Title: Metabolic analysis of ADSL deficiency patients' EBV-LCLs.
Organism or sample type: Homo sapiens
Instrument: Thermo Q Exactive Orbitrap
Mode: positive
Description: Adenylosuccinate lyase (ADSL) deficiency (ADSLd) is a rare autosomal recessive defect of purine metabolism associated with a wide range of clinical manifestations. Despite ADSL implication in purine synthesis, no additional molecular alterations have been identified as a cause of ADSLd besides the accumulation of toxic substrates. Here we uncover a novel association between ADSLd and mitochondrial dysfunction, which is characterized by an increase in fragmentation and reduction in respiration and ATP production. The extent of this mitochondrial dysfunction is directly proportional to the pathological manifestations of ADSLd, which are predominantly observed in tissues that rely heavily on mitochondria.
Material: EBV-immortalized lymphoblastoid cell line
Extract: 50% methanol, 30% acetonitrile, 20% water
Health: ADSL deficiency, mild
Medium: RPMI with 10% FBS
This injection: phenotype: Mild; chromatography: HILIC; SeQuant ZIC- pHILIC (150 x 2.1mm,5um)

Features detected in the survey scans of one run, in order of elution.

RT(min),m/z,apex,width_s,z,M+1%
0.11,139.050,1.3e5,13,-,-
0.51,98.984,3.0e5,24,-,-
0.58,139.050,1.4e5,43,-,-
0.62,167.082,9.9e4,16,-,-
0.72,167.081,9.1e4,5,-,-
0.77,98.984,2.6e5,9,-,-
0.77,101.074,7.9e4,38,-,-
0.96,235.913,1.4e5,65,-,-
0.96,102.068,8.8e4,42,-,-
0.98,98.984,2.9e5,13,-,-
0.98,233.915,1.9e5,52,-,-
0.98,167.082,1.1e5,28,-,-
1.13,141.113,8.4e5,9,-,-
1.17,250.051,3.6e5,33,-,-
1.19,342.202,1.1e5,8,-,-
1.23,788.543,9.7e5,8,1,43
1.23,812.543,5.7e5,9,1,58
1.23,887.563,2.4e5,5,1,73
1.23,577.519,1.8e5,5,-,-
1.23,810.526,1.5e5,5,-,-
1.25,762.528,7.0e5,9,1,53
1.25,488.325,6.0e5,6,-,-
1.25,880.590,5.3e5,10,1,67
1.25,532.351,4.4e5,9,-,-
1.25,627.534,3.8e5,9,1,49
1.25,882.601,3.2e5,10,1,42
1.25,452.394,2.9e5,43,-,-
1.25,878.572,2.7e5,4,-,-
1.25,576.378,2.6e5,8,-,-
1.25,786.523,2.4e5,6,-,-
1.25,884.613,1.7e5,5,-,-
1.27,774.542,9.6e5,11,1,62
1.27,663.453,8.7e5,9,-,-
1.27,863.633,4.2e5,14,-,-
1.27,444.299,3.9e5,6,-,-
1.27,416.267,3.4e5,8,-,-
1.27,722.508,3.4e5,13,-,-
1.27,684.203,3.2e5,9,1,54
1.27,628.194,2.8e5,8,-,-
1.27,626.215,2.5e5,9,-,-
1.27,690.507,2.5e5,23,-,-
1.29,740.521,7.8e5,13,1,44
1.29,562.325,6.5e5,13,-,-
1.29,778.536,5.7e5,13,1,58
1.29,824.614,5.5e5,19,1,66
1.29,460.294,5.2e5,10,-,-
1.29,702.540,4.6e5,13,-,-
1.29,822.634,3.7e5,15,-,-
1.29,554.176,3.6e5,8,-,-
1.29,818.568,3.0e5,8,-,-
1.29,739.431,2.7e5,6,-,-
1.29,740.556,2.6e5,6,-,-
1.29,620.403,2.4e5,10,-,-
1.29,854.571,2.2e5,13,1,82
1.29,87.174,2.0e5,8,-,-
1.29,540.447,1.9e5,9,-,-
1.29,82.951,1.4e5,10,-,-
1.32,754.535,1.0e6,38,1,60
1.32,770.603,1.0e6,14,1,42
1.32,822.598,8.4e5,15,1,50
1.32,778.573,8.3e5,15,1,53
1.32,820.584,7.7e5,14,-,-
1.32,664.459,7.5e5,10,1,16
1.32,87.398,7.3e5,16,-,-
1.32,790.536,7.1e5,11,-,-
1.32,742.537,6.4e5,14,1,44
1.32,772.619,6.2e5,18,1,69
1.32,830.567,5.5e5,18,1,51
1.32,504.320,4.1e5,13,-,-
1.32,864.644,3.9e5,10,-,-
1.32,712.526,3.6e5,10,-,-
1.32,764.557,3.6e5,16,1,68
1.32,87.509,3.1e5,14,-,-
1.32,738.541,3.1e5,20,-,-
1.32,496.421,3.0e5,15,-,-
1.32,742.573,3.0e5,14,-,-
1.32,846.598,2.9e5,8,-,-
1.32,730.571,2.9e5,10,-,-
1.32,86.952,2.9e5,13,-,-
1.32,90.066,2.8e5,11,-,-
1.32,87.176,2.6e5,6,-,-
1.32,728.557,2.5e5,9,-,-
1.32,87.735,1.5e5,8,-,-
1.32,592.372,1.4e5,9,-,-
1.32,81.729,1.2e5,9,-,-
1.32,644.494,1.2e5,6,-,-
1.32,92.733,1.0e5,5,-,-
1.32,87.062,1.0e5,6,-,-
1.34,818.605,8.8e5,15,1,61
1.34,84.619,8.1e5,17,-,-
1.34,716.522,7.3e5,13,1,53
1.34,728.521,7.2e5,18,1,54
1.34,804.551,7.2e5,16,1,58
1.34,731.605,6.7e5,15,-,-
1.34,858.600,6.5e5,11,1,61
1.34,650.376,6.4e5,9,1,50
1.34,862.630,6.0e5,13,-,-
1.34,826.629,4.6e5,10,-,-
1.34,468.389,4.5e5,20,-,-
1.34,87.511,4.1e5,19,-,-
1.34,526.431,4.1e5,18,-,-
1.34,403.232,4.0e5,11,-,-
1.34,81.506,3.9e5,15,-,-
1.34,78.504,3.9e5,14,-,-
1.34,494.347,3.7e5,8,-,-
1.34,87.624,3.7e5,17,-,-
1.34,856.582,3.3e5,15,1,59
1.34,688.522,3.2e5,6,-,-
1.34,190.145,2.6e5,10,-,-
1.34,336.311,2.4e5,15,-,-
1.34,708.488,2.4e5,9,-,-
1.34,78.502,2.4e5,14,-,-
1.34,736.526,2.4e5,8,-,-
1.34,785.650,2.2e5,8,-,-
1.34,717.590,2.1e5,17,-,-
1.34,86.950,1.9e5,11,-,-
1.34,84.730,1.9e5,11,-,-
1.34,89.841,1.5e5,11,-,-
1.34,723.512,1.4e5,8,-,-
1.34,81.730,1.4e5,6,-,-
1.34,89.618,1.3e5,11,-,-
1.34,89.617,1.3e5,9,-,-
1.34,87.734,1.2e5,9,-,-
1.36,606.351,9.1e5,9,1,43
1.36,771.571,8.7e5,14,-,-
1.36,305.159,8.2e5,8,-,-
1.36,692.556,7.6e5,19,1,54
1.36,690.541,7.5e5,17,1,43
1.36,502.373,7.2e5,13,-,-
1.36,546.400,7.0e5,11,-,-
1.36,322.186,6.8e5,14,-,-
1.36,518.299,6.0e5,9,1,20
1.36,190.050,5.9e5,17,-,-
1.36,185.081,5.3e5,13,-,-
1.36,84.285,4.6e5,16,-,-
1.36,576.410,4.5e5,8,-,-
1.36,81.618,4.5e5,17,-,-
1.36,694.403,4.5e5,10,-,-
1.36,480.157,3.9e5,6,-,-
1.36,474.273,3.8e5,9,-,-
1.36,842.661,3.5e5,10,-,-
1.36,634.451,3.5e5,9,-,-
1.36,84.283,3.4e5,14,-,-
1.36,702.505,3.4e5,15,-,-
1.36,422.326,2.9e5,13,-,-
1.36,81.504,2.8e5,14,-,-
1.36,703.509,2.8e5,8,-,-
1.36,463.130,2.5e5,6,-,-
1.36,89.842,2.5e5,15,-,-
1.36,81.617,2.3e5,15,-,-
1.36,84.732,1.6e5,9,-,-
1.36,614.448,1.4e5,9,-,-
1.36,82.950,9.2e4,9,-,-
1.38,81.394,8.9e5,17,-,-
1.38,814.684,8.6e5,24,1,44
1.38,458.347,7.8e5,13,1,30
1.38,414.321,7.4e5,11,-,-
1.38,664.527,7.3e5,11,1,36
1.38,81.393,6.5e5,17,-,-
1.38,676.547,6.4e5,14,-,-
1.38,327.141,6.4e5,9,-,-
1.38,413.266,6.4e5,13,-,-
1.38,700.572,5.7e5,14,-,-
1.38,311.185,5.5e5,11,-,-
1.38,532.384,5.2e5,14,-,-
1.38,424.363,5.1e5,20,-,-
1.38,821.623,4.8e5,16,-,-
1.38,590.426,4.5e5,10,-,-
1.38,512.416,4.2e5,13,-,-
1.38,417.284,4.0e5,13,-,-
1.38,380.337,3.9e5,14,-,-
1.38,129.018,3.7e5,10,-,-
1.38,821.587,3.5e5,13,-,-
1.38,400.305,3.4e5,5,-,-
1.38,444.332,3.2e5,14,-,-
1.38,449.349,2.9e5,17,-,-
1.38,556.441,2.7e5,11,-,-
1.38,714.542,2.5e5,15,-,-
1.38,678.477,2.2e5,13,-,-
1.38,78.286,1.1e5,5,-,-
1.40,438.379,6.0e5,23,-,-
1.40,721.592,5.7e5,19,-,-
1.40,464.285,5.6e5,14,-,-
1.40,717.561,5.4e5,19,-,-
1.40,482.405,5.4e5,20,-,-
1.40,98.984,4.6e5,67,-,-
1.40,620.436,4.4e5,14,-,-
1.40,563.327,3.6e5,11,-,-
1.40,78.174,3.3e5,18,-,-
1.40,406.280,3.0e5,14,-,-
1.40,389.112,2.9e5,10,-,-
1.40,752.517,2.6e5,14,-,-
1.40,352.306,2.1e5,10,-,-
1.42,243.183,9.9e5,11,-,-
1.42,370.355,7.0e5,10,-,-
1.42,421.317,5.6e5,13,-,-
1.42,476.323,5.5e5,11,-,-
1.42,407.301,5.0e5,14,-,-
1.42,811.666,4.0e5,29,-,-
1.42,488.358,3.8e5,13,-,-
